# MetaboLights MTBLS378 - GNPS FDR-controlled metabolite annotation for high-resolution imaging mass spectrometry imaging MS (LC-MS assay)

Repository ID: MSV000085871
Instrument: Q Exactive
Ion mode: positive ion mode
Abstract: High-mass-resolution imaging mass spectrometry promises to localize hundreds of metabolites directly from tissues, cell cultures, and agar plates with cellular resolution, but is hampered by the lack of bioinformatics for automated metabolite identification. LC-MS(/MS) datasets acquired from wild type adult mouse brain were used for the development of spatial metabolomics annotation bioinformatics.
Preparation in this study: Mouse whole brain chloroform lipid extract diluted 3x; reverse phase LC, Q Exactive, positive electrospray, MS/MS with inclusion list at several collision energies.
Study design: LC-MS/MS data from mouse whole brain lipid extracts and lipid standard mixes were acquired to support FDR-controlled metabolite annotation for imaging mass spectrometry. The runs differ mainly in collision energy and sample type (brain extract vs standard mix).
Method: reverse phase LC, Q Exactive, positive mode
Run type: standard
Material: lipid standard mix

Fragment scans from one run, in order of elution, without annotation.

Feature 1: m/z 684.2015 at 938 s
184.073 / 100
684.206 / 21
86.097 / 17
91.058 / 6
359.028 / 6
185.077 / 5
60.082 / 5
125.000 / 4
225.044 / 4
303.867 / 3
299.062 / 3
421.407 / 3
376.291 / 3
167.056 / 3
163.134 / 3
73.048 / 3

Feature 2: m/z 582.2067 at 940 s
237.079 / 100
184.073 / 28
582.206 / 18
533.155 / 9
311.097 / 5
86.097 / 3
91.058 / 1

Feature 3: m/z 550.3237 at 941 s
550.324 / 100
124.938 / 38
142.948 / 35
448.376 / 16
71.068 / 9
184.074 / 5
421.824 / 1
239.095 / 1
528.129 / 1
295.103 / 1
394.862 / 1
528.418 / 1
119.920 / 1
259.251 / 1
453.702 / 1
86.097 / 1
153.998 / 1

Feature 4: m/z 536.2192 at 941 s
237.079 / 100
459.136 / 33
536.220 / 14
299.062 / 14
184.073 / 12
91.058 / 6
167.056 / 6
311.099 / 4
519.136 / 4
223.063 / 4
359.027 / 4
73.048 / 3
503.101 / 2
239.095 / 2
149.046 / 2
163.062 / 2
225.043 / 1
344.976 / 1
181.071 / 1
355.073 / 1
385.119 / 1
495.983 / 1
456.890 / 1

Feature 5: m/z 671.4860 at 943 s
671.486 / 100
184.073 / 86
86.097 / 16
261.146 / 11
583.395 / 11
636.525 / 9
597.413 / 9
125.001 / 5
81.070 / 3
185.076 / 3
462.704 / 3
95.086 / 3
545.548 / 3
356.288 / 3
104.108 / 2
216.169 / 2
69.045 / 2
83.086 / 2

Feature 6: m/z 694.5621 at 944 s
184.073 / 100
694.559 / 46
86.097 / 16
531.404 / 10
185.077 / 7
125.000 / 7
60.082 / 3
688.432 / 2
676.551 / 2
104.108 / 2
250.006 / 2
95.086 / 2
337.278 / 2
661.807 / 2
69.046 / 2
321.311 / 2
107.086 / 2
81.070 / 2
109.102 / 2
305.706 / 1
53.921 / 1
102.048 / 1
62.020 / 1

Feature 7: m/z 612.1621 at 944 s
184.073 / 100
299.062 / 52
505.085 / 51
91.058 / 22
355.070 / 21
297.083 / 11
373.082 / 11
225.043 / 10
86.097 / 10
73.048 / 8
281.052 / 8
418.997 / 7
223.063 / 7
458.694 / 7
595.152 / 7
205.185 / 6
66.965 / 6
75.086 / 5
51.986 / 4

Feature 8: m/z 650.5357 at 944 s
184.073 / 100
615.499 / 34
86.097 / 19
125.000 / 6
337.273 / 5
67.055 / 5
95.086 / 5
69.046 / 4
81.071 / 4
597.474 / 3
371.271 / 3
295.964 / 3
109.102 / 3
104.108 / 2

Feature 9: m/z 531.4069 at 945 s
531.406 / 100
513.398 / 33
81.071 / 17
184.074 / 17
143.016 / 16
67.055 / 14
69.071 / 10
95.086 / 10
329.215 / 10
433.383 / 6
55.019 / 6
79.055 / 5
89.006 / 5
121.101 / 4
93.070 / 4
107.086 / 4
347.223 / 4
119.086 / 4
83.086 / 3
527.971 / 3
97.102 / 3
115.021 / 3
505.329 / 3
442.269 / 3
321.344 / 3
149.132 / 3
55.055 / 2
73.029 / 2

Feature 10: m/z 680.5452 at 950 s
184.073 / 100
531.406 / 28
86.097 / 17
680.546 / 9
125.000 / 7
95.086 / 4
185.077 / 4
81.071 / 4
337.274 / 4
67.055 / 4
93.070 / 3
109.102 / 2
644.418 / 2
613.479 / 2
60.082 / 2
71.086 / 2
69.071 / 2
79.927 / 2
68.040 / 1
66.998 / 1

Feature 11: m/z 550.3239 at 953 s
550.324 / 100
142.948 / 38
124.938 / 36
448.379 / 16
184.074 / 7
239.094 / 2
419.793 / 2
299.061 / 1
268.076 / 1
207.019 / 1
91.058 / 1
78.977 / 1

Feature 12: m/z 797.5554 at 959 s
184.073 / 100
86.097 / 15
185.077 / 11
687.571 / 7
125.000 / 7
60.082 / 3
186.078 / 3
104.107 / 3
87.100 / 2
781.556 / 1
264.269 / 1

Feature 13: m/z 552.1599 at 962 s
237.079 / 100
299.062 / 16
503.107 / 13
184.073 / 7
552.160 / 6
91.058 / 5
535.131 / 4
371.101 / 3
167.055 / 3
73.048 / 2
344.976 / 2
285.010 / 2
149.045 / 2
445.118 / 2
359.030 / 2
265.271 / 1
281.052 / 1
223.063 / 1
355.069 / 1

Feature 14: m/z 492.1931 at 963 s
70.952 / 100
385.116 / 49
299.064 / 12
318.909 / 8
100.914 / 7
167.056 / 6
51.925 / 6
95.079 / 5

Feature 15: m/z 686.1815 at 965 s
184.073 / 100
91.058 / 40
669.156 / 25
651.145 / 24
167.055 / 23
73.048 / 21
239.095 / 18
86.097 / 18
149.045 / 14
579.105 / 10
125.000 / 8
418.995 / 8
221.084 / 7
264.269 / 7
299.061 / 7
359.029 / 6
225.042 / 6
185.077 / 6
563.074 / 6
104.107 / 4
285.010 / 4
60.082 / 4
400.984 / 3
637.090 / 3
597.118 / 3
460.952 / 3
265.273 / 3
475.006 / 2
344.977 / 2
355.071 / 2
549.019 / 1

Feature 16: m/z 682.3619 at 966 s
184.073 / 100
682.356 / 31
86.097 / 16
125.000 / 10
185.077 / 4
237.081 / 4
238.081 / 3
433.660 / 2
652.583 / 2
105.876 / 2
267.162 / 2
98.135 / 2
60.082 / 2
74.984 / 2

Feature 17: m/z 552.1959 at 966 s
299.062 / 100
503.108 / 79
535.164 / 57
91.058 / 46
167.056 / 45
239.095 / 42
184.074 / 36
149.045 / 32
237.079 / 26
344.977 / 22
359.029 / 21
73.048 / 19
225.043 / 19
281.051 / 16
221.085 / 15
415.037 / 14
371.101 / 10
285.010 / 9
517.158 / 8
355.070 / 4
519.103 / 4
299.028 / 4
163.061 / 3
468.794 / 2
75.026 / 2
265.271 / 2
465.805 / 2
86.097 / 2
68.014 / 2

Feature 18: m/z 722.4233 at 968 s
184.073 / 100
722.423 / 24
86.097 / 13
125.000 / 4
60.082 / 3
104.108 / 2
185.077 / 2
222.089 / 1
704.410 / 1
91.058 / 1

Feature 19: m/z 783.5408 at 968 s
184.073 / 100
264.040 / 49
783.541 / 19
86.097 / 5
125.000 / 2
104.107 / 1
60.082 / 1

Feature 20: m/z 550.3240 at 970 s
550.324 / 100
142.948 / 35
124.938 / 34
448.376 / 14
184.074 / 5
239.096 / 2
215.096 / 1
369.122 / 1
243.110 / 1
171.215 / 1
97.073 / 1
58.018 / 1

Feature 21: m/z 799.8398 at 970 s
184.073 / 100
86.097 / 16
185.077 / 12
687.571 / 9
125.000 / 6
70.976 / 4
60.082 / 4
186.078 / 3
104.107 / 3
71.074 / 2
87.100 / 1
781.548 / 1

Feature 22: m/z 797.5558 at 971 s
184.073 / 100
86.097 / 16
185.077 / 12
687.571 / 9
125.000 / 7
186.077 / 4
60.082 / 3
104.107 / 3

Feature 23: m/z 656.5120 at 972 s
225.076 / 100
467.337 / 72
184.073 / 53
197.081 / 41
179.070 / 19
207.066 / 15
639.482 / 14
151.076 / 12
86.097 / 9
104.108 / 4
125.000 / 3
57.071 / 3
71.086 / 2
639.306 / 2
337.202 / 2
525.302 / 2
60.081 / 2
181.061 / 1
151.937 / 1

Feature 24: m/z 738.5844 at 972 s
184.073 / 100
86.097 / 13
185.077 / 9
125.000 / 6
60.082 / 3
104.107 / 1

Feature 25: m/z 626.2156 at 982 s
299.062 / 100
297.082 / 57
519.138 / 37
225.043 / 30
223.064 / 22
167.055 / 19
184.073 / 18
313.114 / 18
445.121 / 18
91.058 / 16
281.051 / 14
239.095 / 10
387.133 / 9
429.087 / 9
371.102 / 8
626.213 / 8
315.094 / 7
359.029 / 7
73.048 / 7
149.045 / 5
285.010 / 5
283.030 / 5
227.023 / 2
355.069 / 2
221.084 / 2
344.976 / 2
369.123 / 2
373.082 / 1
264.269 / 1
413.859 / 1
569.469 / 1
86.097 / 1
341.017 / 1
192.110 / 1
175.935 / 1

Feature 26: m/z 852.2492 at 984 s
184.073 / 100
91.058 / 34
371.101 / 17
73.048 / 17
285.009 / 16
86.097 / 15
299.061 / 13
373.100 / 12
355.070 / 11
852.250 / 11
447.118 / 10
372.102 / 9
357.068 / 8
359.028 / 8
445.120 / 8
167.055 / 7
287.007 / 7
125.000 / 7
223.063 / 7
286.010 / 7
225.043 / 6
185.077 / 6
446.121 / 6
301.059 / 6
356.071 / 6
361.026 / 6
817.214 / 6
300.062 / 5
360.028 / 4
149.045 / 4
104.107 / 3
60.082 / 3
297.082 / 3
505.106 / 3
521.137 / 2
281.050 / 2

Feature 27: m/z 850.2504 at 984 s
91.058 / 100
371.101 / 94
285.009 / 73
355.070 / 72
184.073 / 71
445.120 / 61
299.062 / 61
359.028 / 47
73.048 / 46
223.064 / 28
850.251 / 27
225.043 / 26
167.055 / 24
815.214 / 15
149.045 / 15
503.108 / 14
297.082 / 13
519.139 / 12
429.089 / 12
86.097 / 12
281.051 / 11
577.126 / 9
373.080 / 9
268.978 / 7
389.111 / 6
239.095 / 6
125.000 / 5
341.017 / 5
303.020 / 5
344.977 / 4
342.996 / 4
324.986 / 4
185.077 / 4
463.130 / 3
227.022 / 3
593.159 / 3

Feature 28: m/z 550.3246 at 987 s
550.324 / 100
124.938 / 38
142.948 / 35
448.376 / 14
184.074 / 4
406.209 / 1
239.097 / 1
225.043 / 1
295.104 / 1
359.148 / 1
203.173 / 1

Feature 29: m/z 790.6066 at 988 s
184.073 / 100
86.097 / 16
790.610 / 12
125.000 / 8
185.077 / 4
60.082 / 3
104.107 / 3
491.323 / 2

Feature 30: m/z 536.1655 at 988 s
536.165 / 100
299.062 / 66
184.074 / 38
167.056 / 27
519.139 / 22
91.058 / 10
503.109 / 10
149.045 / 10
281.053 / 9
249.287 / 8
420.374 / 7
202.988 / 6
86.097 / 6
122.918 / 6
109.883 / 5

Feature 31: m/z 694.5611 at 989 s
184.073 / 100
694.561 / 50
86.097 / 18
185.077 / 7
690.438 / 4
239.141 / 4
253.747 / 3
60.082 / 3

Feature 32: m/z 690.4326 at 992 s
184.073 / 100
690.431 / 26
86.097 / 12
672.421 / 8
71.047 / 7
125.000 / 5
71.043 / 3
60.082 / 1
185.078 / 1
104.108 / 1
186.078 / 1

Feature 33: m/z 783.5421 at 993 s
184.073 / 100
264.040 / 32
783.533 / 18
86.097 / 11
542.491 / 4
125.000 / 4
185.077 / 2
146.982 / 2
725.557 / 2
60.082 / 2
104.107 / 2
685.568 / 1

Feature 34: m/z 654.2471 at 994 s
637.307 / 100
184.074 / 55
581.245 / 30
525.181 / 29
393.085 / 21
337.025 / 16
654.244 / 13
86.097 / 5
469.116 / 5
388.903 / 4
249.086 / 4
548.264 / 4
533.428 / 4
411.024 / 4
255.974 / 4
203.102 / 3
323.326 / 3
358.288 / 3
396.131 / 3
259.170 / 3
57.071 / 3
102.096 / 3
101.008 / 3
126.922 / 3

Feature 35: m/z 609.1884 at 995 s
503.108 / 100
299.062 / 61
167.056 / 47
91.058 / 44
344.976 / 41
519.139 / 35
184.074 / 27
149.045 / 26
415.035 / 21
73.048 / 19
239.095 / 14
359.029 / 11
281.052 / 10
221.085 / 7
503.034 / 4
521.118 / 3
299.094 / 3
573.307 / 3
225.044 / 2
535.647 / 2
399.004 / 2
231.203 / 2
91.880 / 2
107.091 / 2
141.840 / 2

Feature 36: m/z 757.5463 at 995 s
184.073 / 100
757.548 / 89
146.982 / 56
206.055 / 41
86.097 / 35
71.034 / 15
125.000 / 10
160.997 / 8
185.077 / 7
485.314 / 6
426.240 / 6
104.108 / 4
202.001 / 3
232.072 / 3
71.074 / 2
60.082 / 2
723.967 / 2
725.558 / 2
556.471 / 1
739.537 / 1
109.102 / 1
172.998 / 1
193.044 / 1
52.984 / 1
357.078 / 1
99.082 / 1
305.867 / 1
354.922 / 1
67.055 / 1
209.998 / 1

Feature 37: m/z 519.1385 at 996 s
299.062 / 100
167.055 / 75
91.058 / 66
503.108 / 58
415.036 / 58
149.045 / 43
344.976 / 41
73.048 / 31
359.028 / 18
239.095 / 17
281.051 / 14
221.085 / 7
283.030 / 6
433.047 / 3
519.141 / 3
70.966 / 3
326.965 / 3
70.961 / 3
225.043 / 2
114.074 / 2
341.019 / 2
342.997 / 2
184.073 / 2
209.103 / 1
324.986 / 1
75.027 / 1

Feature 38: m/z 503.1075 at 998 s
503.108 / 100
299.062 / 53
167.055 / 41
91.058 / 36
344.976 / 25
149.045 / 24
73.048 / 17
415.036 / 14
239.095 / 10
281.051 / 8
359.028 / 7
283.031 / 3
221.085 / 3
264.269 / 2
326.967 / 2
342.998 / 1
341.020 / 1
225.044 / 1
75.027 / 1
433.046 / 1
431.067 / 1
399.004 / 1
415.089 / 1

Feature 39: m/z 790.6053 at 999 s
184.073 / 100
790.609 / 20
86.097 / 13
125.000 / 7
104.108 / 5
185.077 / 3
491.323 / 3
60.081 / 2

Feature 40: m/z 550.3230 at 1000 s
550.324 / 100
124.938 / 43
142.948 / 38
70.961 / 15
448.377 / 14
184.074 / 6
224.241 / 1
92.863 / 1
389.226 / 1
81.064 / 1
167.075 / 1
58.933 / 1
